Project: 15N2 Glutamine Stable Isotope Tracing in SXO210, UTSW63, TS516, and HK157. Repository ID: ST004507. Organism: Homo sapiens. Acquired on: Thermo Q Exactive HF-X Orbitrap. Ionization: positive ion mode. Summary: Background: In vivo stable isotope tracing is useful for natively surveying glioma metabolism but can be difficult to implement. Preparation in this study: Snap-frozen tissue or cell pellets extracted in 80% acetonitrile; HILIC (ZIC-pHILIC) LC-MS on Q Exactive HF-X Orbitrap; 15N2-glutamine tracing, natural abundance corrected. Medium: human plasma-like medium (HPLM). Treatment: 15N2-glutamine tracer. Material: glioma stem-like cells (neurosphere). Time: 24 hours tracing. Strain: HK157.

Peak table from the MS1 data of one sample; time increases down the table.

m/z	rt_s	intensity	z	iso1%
674.031	541	6.6e4	-	-
289.160	541	4.3e4	-	-
372.070	541	3.3e4	-	-
185.990	542	6.4e4	-	-
236.950	542	3.5e4	-	-
252.924	542	3.4e4	-	-
98.919	542	2.9e4	-	-
371.996	544	4.1e5	1	9
387.970	544	1.5e5	-	-
409.951	544	8.9e4	-	-
393.978	544	8.6e4	-	-
112.895	544	6.3e4	-	-
351.011	544	4.5e4	-	-
320.872	544	4.4e4	-	-
244.932	544	3.8e4	-	-
322.909	544	3.5e4	-	-
415.960	544	3.3e4	-	-
195.122	544	3.1e4	-	-
260.906	544	3.0e4	-	-
241.985	544	2.5e4	-	-
427.992	544	2.5e4	-	-
349.016	545	1.5e5	-	-
349.053	545	3.8e4	-	-
431.933	545	3.5e4	-	-
338.883	545	3.4e4	-	-
207.971	545	2.9e4	-	-
371.035	545	2.5e4	-	-
278.902	545	2.4e4	-	-
447.907	545	2.4e4	-	-
144.927	546	3.2e5	-	-
128.953	546	3.1e5	-	-
80.948	546	1.1e5	-	-
191.066	546	9.6e4	-	-
370.998	546	5.4e4	-	-
137.045	546	4.3e4	-	-
304.898	546	3.8e4	-	-
200.953	546	2.8e4	-	-
382.875	546	2.4e4	-	-
78.955	547	2.0e5	-	-
136.061	547	1.7e5	-	-
492.239	547	3.1e4	-	-
342.955	549	1.8e5	-	-
382.976	549	9.5e4	-	-
347.166	549	3.4e4	-	-
225.015	551	3.9e4	-	-
624.995	551	3.9e4	-	-
120.966	551	3.8e4	-	-
562.153	551	3.3e4	-	-
286.071	551	3.0e4	-	-
313.112	551	2.9e4	-	-
373.097	551	2.3e4	-	-
140.010	552	4.1e5	-	-
543.046	552	3.9e5	-	-
97.028	552	3.9e5	-	-
565.028	552	3.7e5	1	12
85.028	552	3.6e5	-	-
336.947	552	2.1e5	-	-
176.961	552	1.8e5	-	-
326.981	552	1.3e5	-	-
202.957	552	1.3e5	-	-
132.065	552	1.3e5	-	-
602.983	552	1.2e5	-	-
116.010	552	1.1e5	-	-
376.968	552	8.1e4	-	-
235.091	552	7.9e4	-	-
127.039	552	7.4e4	-	-
386.991	552	7.2e4	-	-
162.075	552	6.4e4	-	-
262.050	552	6.4e4	-	-
122.078	552	6.0e4	-	-
825.056	552	6.0e4	-	-
618.958	552	5.9e4	-	-
192.032	552	5.9e4	-	-
280.934	552	5.0e4	-	-
559.020	552	5.0e4	-	-
445.070	552	4.7e4	-	-
346.999	552	4.1e4	-	-
109.028	552	3.9e4	-	-
494.105	552	3.7e4	-	-
591.072	552	3.6e4	-	-
632.024	552	3.5e4	-	-
847.039	552	3.4e4	-	-
276.065	552	3.1e4	-	-
596.976	552	3.1e4	-	-
424.947	552	3.1e4	-	-
91.039	552	2.9e4	-	-
365.205	552	2.6e4	-	-
118.062	552	2.4e4	-	-
484.114	552	2.4e4	-	-
185.041	553	3.7e5	-	-
428.035	553	3.4e5	1	11
581.002	553	2.3e5	1	17
360.995	553	2.0e5	-	-
587.010	553	1.2e5	-	-
450.016	553	1.0e5	-	-
440.932	553	1.0e5	-	-
160.060	553	9.7e4	-	-
180.086	553	8.6e4	-	-
398.950	553	7.4e4	-	-
358.929	553	7.3e4	-	-
